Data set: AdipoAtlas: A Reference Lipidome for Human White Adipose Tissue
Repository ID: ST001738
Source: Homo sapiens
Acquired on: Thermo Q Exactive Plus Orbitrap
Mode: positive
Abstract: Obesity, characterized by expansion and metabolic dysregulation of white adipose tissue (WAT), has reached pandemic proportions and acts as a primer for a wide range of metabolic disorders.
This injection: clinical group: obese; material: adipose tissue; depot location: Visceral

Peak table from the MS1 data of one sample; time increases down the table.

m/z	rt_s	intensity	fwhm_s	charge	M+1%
362.926	1471	7.9e5	17	-	-
236.071	1472	1.8e6	14	1	11
430.914	1472	6.7e5	19	-	-
145.017	1472	5.9e5	18	-	-
177.055	1473	3.0e6	3	-	-
160.023	1475	8.1e5	7	-	-
923.745	1475	2.2e6	7	1	71
146.980	1476	1.5e6	34	-	-
100.311	1476	1.1e6	2	-	-
975.759	1477	5.3e5	11	1	57
118.065	1478	1.7e6	25	-	-
931.850	1479	5.8e5	8	-	-
907.832	1479	3.5e6	8	1	21
100.646	1479	9.0e5	5	-	-
902.769	1479	5.9e5	3	-	-
100.535	1480	1.1e6	10	3	11
100.312	1481	5.8e6	11	-	-
100.423	1481	3.8e6	10	3	11
100.311	1481	2.4e6	7	-	-
214.095	1481	1.7e6	13	-	-
876.845	1481	1.5e6	4	1	61
100.422	1481	1.4e6	10	3	31
604.537	1481	7.1e5	10	1	46
215.089	1481	2.1e6	56	-	-
141.000	1482	5.0e6	3	-	-
928.832	1483	5.3e6	11	1	69
898.733	1483	1.5e6	20	-	-
603.534	1483	1.3e6	12	-	-
219.198	1483	7.1e5	11	2	21
902.862	1483	5.2e5	3	-	-
949.743	1484	1.0e6	12	1	56
578.522	1485	9.9e5	10	1	22
214.084	1486	1.9e6	20	-	-
324.207	1486	6.3e5	685	-	-
145.017	1486	5.0e5	6	-	-
577.519	1487	2.1e6	11	-	-
850.827	1487	5.1e5	6	-	-
102.092	1488	2.5e6	3	-	-
214.095	1488	1.7e6	14	-	-
149.023	1488	1.8e6	3	-	-
